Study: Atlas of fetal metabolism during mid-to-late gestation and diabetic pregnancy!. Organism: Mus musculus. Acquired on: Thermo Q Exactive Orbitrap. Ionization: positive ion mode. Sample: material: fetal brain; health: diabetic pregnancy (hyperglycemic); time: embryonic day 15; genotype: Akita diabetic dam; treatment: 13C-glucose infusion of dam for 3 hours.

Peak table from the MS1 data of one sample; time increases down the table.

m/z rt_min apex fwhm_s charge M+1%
220.138 3.34 3.1e4 35 - -
220.100 3.34 2.9e4 48 - -
220.069 3.34 2.9e4 26 - -
156.998 3.34 2.2e4 16 - -
434.037 3.34 2.0e4 87 - -
134.060 3.34 1.7e4 13 - -
316.149 3.34 1.5e4 55 - -
151.086 3.34 1.5e4 71 - -
134.044 3.34 1.5e4 29 - -
81.045 3.34 1.4e4 70 - -
262.143 3.34 1.4e4 58 - -
280.162 3.34 1.2e4 48 - -
282.221 3.34 1.2e4 16 - -
110.071 3.34 1.2e4 58 - -
272.149 3.34 1.2e4 48 - -
220.154 3.40 1.8e5 42 1 9
258.073 3.40 1.7e5 42 1 10
461.209 3.40 1.7e5 38 1 19
246.114 3.40 1.4e5 48 - -
220.128 3.40 1.3e5 45 - -
324.090 3.40 1.0e5 51 - -
220.073 3.40 6.7e4 35 - -
281.294 3.40 6.1e4 51 - -
220.132 3.40 5.4e4 54 - -
150.112 3.40 5.0e4 48 - -
479.191 3.40 4.7e4 42 - -
220.164 3.40 4.5e4 42 - -
264.081 3.40 3.9e4 38 - -
212.052 3.40 3.4e4 108 - -
220.093 3.40 2.7e4 16 - -
480.230 3.40 2.0e4 38 - -
269.100 3.40 1.9e4 35 - -
171.100 3.40 1.2e4 23 - -
277.094 3.40 1.2e4 42 - -
166.050 3.40 1.2e4 32 - -
424.049 3.40 1.1e4 26 - -
220.083 3.45 1.6e5 54 1 10
220.028 3.45 1.3e5 58 1 14
184.096 3.45 1.2e5 54 - -
220.149 3.45 4.3e4 32 - -
98.023 3.45 3.2e4 54 - -
220.161 3.45 3.1e4 48 - -
257.112 3.45 2.7e4 39 - -
134.072 3.45 2.3e4 13 - -
427.154 3.45 2.2e4 58 - -
311.126 3.45 1.6e4 42 - -
257.168 3.45 1.6e4 115 - -
212.121 3.45 1.5e4 26 - -
280.089 3.45 1.2e4 16 - -
273.144 3.45 1.0e4 35 - -
438.377 3.45 9.8e3 19 - -
134.010 3.45 9.7e3 19 - -
220.106 3.50 1.5e5 51 - -
220.079 3.50 7.8e4 41 - -
178.053 3.50 5.2e4 58 - -
346.072 3.50 3.1e4 48 - -
220.135 3.50 2.7e4 51 - -
74.061 3.50 2.4e4 140 - -
365.206 3.50 1.9e4 112 - -
346.160 3.50 1.8e4 51 - -
251.077 3.50 1.8e4 19 - -
242.000 3.50 1.3e4 29 - -
133.986 3.50 1.3e4 22 - -
270.180 3.50 1.3e4 29 - -
239.063 3.50 1.2e4 29 - -
384.220 3.50 1.0e4 51 - -
114.055 3.56 9.7e4 16 - -
221.115 3.56 7.3e4 51 - -
182.056 3.56 6.7e4 41 - -
217.082 3.56 6.1e4 51 1 19
265.175 3.56 1.9e4 45 - -
156.065 3.56 1.9e4 60 - -
178.035 3.56 1.5e4 74 - -
274.273 3.56 1.2e4 45 - -
255.144 3.56 1.1e4 29 - -
330.201 3.56 1.1e4 16 - -
117.066 3.56 9.9e3 13 - -
171.076 3.61 1.0e5 47 - -
90.055 3.61 9.6e4 38 - -
220.126 3.61 8.3e4 58 - -
242.112 3.61 8.1e4 38 - -
139.050 3.61 6.1e4 41 - -
245.118 3.61 3.5e4 48 - -
135.075 3.61 2.7e4 32 - -
305.123 3.61 1.8e4 48 - -
247.117 3.61 1.6e4 42 - -
191.102 3.61 1.4e4 22 - -
238.180 3.61 1.4e4 54 - -
225.123 3.61 1.3e4 67 - -
84.081 3.61 1.2e4 51 - -
146.081 3.66 2.1e5 44 - -
220.204 3.66 1.8e5 54 1 10
245.149 3.66 1.8e5 61 1 11
212.177 3.66 1.1e5 16 - -
190.014 3.66 7.1e4 35 - -
126.022 3.66 5.2e4 29 - -
245.095 3.66 5.2e4 51 - -
182.048 3.66 4.9e4 35 - -
195.096 3.66 4.4e4 32 - -
401.101 3.66 3.9e4 35 - -
234.982 3.66 2.5e4 38 - -
380.190 3.66 2.4e4 67 - -
179.063 3.66 2.2e4 141 - -
231.143 3.66 2.2e4 121 - -
136.104 3.66 2.0e4 22 - -
176.070 3.66 2.0e4 26 - -
215.102 3.66 1.9e4 67 - -
132.106 3.66 1.8e4 32 - -
274.164 3.66 1.8e4 54 - -
148.087 3.66 1.6e4 41 - -
226.106 3.66 1.6e4 61 - -
145.069 3.66 1.5e4 38 - -
469.194 3.66 1.4e4 22 - -
235.169 3.66 8.6e3 29 - -
192.086 3.72 2.3e5 38 1 13
276.180 3.72 1.5e5 80 - -
256.165 3.72 1.0e5 156 - -
212.129 3.72 9.4e4 45 - -
185.059 3.72 6.8e4 26 - -
328.138 3.72 6.4e4 44 - -
200.091 3.72 6.2e4 44 - -
211.996 3.72 4.9e4 38 - -
154.990 3.72 4.7e4 38 - -
126.066 3.72 3.7e4 44 - -
214.068 3.72 3.1e4 47 - -
235.117 3.72 3.0e4 128 - -
355.171 3.72 2.9e4 19 - -
271.092 3.72 2.4e4 29 - -
124.039 3.72 2.2e4 41 - -
171.137 3.72 2.2e4 83 - -
213.052 3.72 2.1e4 32 - -
227.970 3.72 1.3e4 19 - -
218.224 3.72 1.2e4 26 - -
104.083 3.72 1.2e4 61 - -
218.174 3.72 1.1e4 16 - -
215.139 3.77 1.1e5 19 - -
146.117 3.77 6.1e4 41 - -
114.079 3.77 5.1e4 25 - -
258.169 3.77 4.1e4 19 - -
186.076 3.77 4.1e4 47 - -
302.304 3.77 3.3e4 28 - -
137.059 3.77 2.8e4 32 - -
210.133 3.77 2.7e4 38 - -
252.089 3.77 2.1e4 41 - -
208.064 3.77 2.1e4 47 - -
173.080 3.77 2.1e4 124 - -
334.158 3.77 1.9e4 35 - -
132.025 3.77 1.7e4 22 - -
200.164 3.77 1.6e4 32 - -
225.134 3.77 1.5e4 74 - -
314.091 3.77 1.5e4 26 - -
141.065 3.82 1.9e5 38 1 7
192.068 3.82 1.6e5 22 - -
144.065 3.82 1.4e5 57 - -
333.176 3.82 1.2e5 19 - -
166.077 3.82 8.1e4 22 - -
228.268 3.82 5.2e4 38 - -
128.070 3.82 3.2e4 120 - -
371.166 3.82 2.1e4 13 - -
147.084 3.82 2.0e4 35 - -
235.074 3.82 1.2e4 25 - -
166.064 3.88 1.1e5 19 1 14
325.153 3.88 1.0e5 28 - -
114.034 3.88 1.0e5 16 - -
227.124 3.88 4.6e4 25 - -
136.048 3.88 3.3e4 35 - -
115.087 3.88 3.2e4 19 - -
253.093 3.88 3.0e4 64 - -
423.083 3.88 2.7e4 41 - -
277.183 3.88 2.5e4 86 - -
139.042 3.88 2.2e4 32 - -
158.064 3.88 2.0e4 28 - -
188.037 3.88 1.9e4 28 - -
300.289 3.88 1.8e4 32 - -
279.131 3.88 1.4e4 16 - -
352.196 3.88 1.4e4 13 - -
231.133 3.88 1.2e4 19 - -
166.028 3.93 2.5e5 16 1 15
385.196 3.93 2.3e5 25 1 19
103.054 3.93 8.8e4 16 1 12
115.063 3.93 7.1e4 28 - -
218.102 3.93 5.7e4 47 - -
174.076 3.93 4.8e4 57 - -
300.174 3.93 4.2e4 35 - -
326.145 3.93 4.0e4 31 - -
212.138 3.93 3.4e4 48 - -
120.045 3.93 3.3e4 25 - -
167.031 3.93 2.6e4 25 - -
394.187 3.93 1.9e4 57 - -
329.141 3.93 1.7e4 38 - -
240.170 3.93 1.2e4 26 - -
166.078 3.98 2.3e5 28 - -
166.107 3.98 2.2e5 19 1 10
229.154 3.98 1.9e5 48 1 13
294.154 3.98 1.5e5 31 1 20
188.068 3.98 1.2e5 22 - -
212.084 3.98 1.1e5 124 - -
166.095 3.98 1.1e5 25 - -
413.122 3.98 1.0e5 44 1 18
212.086 3.98 9.6e4 125 - -
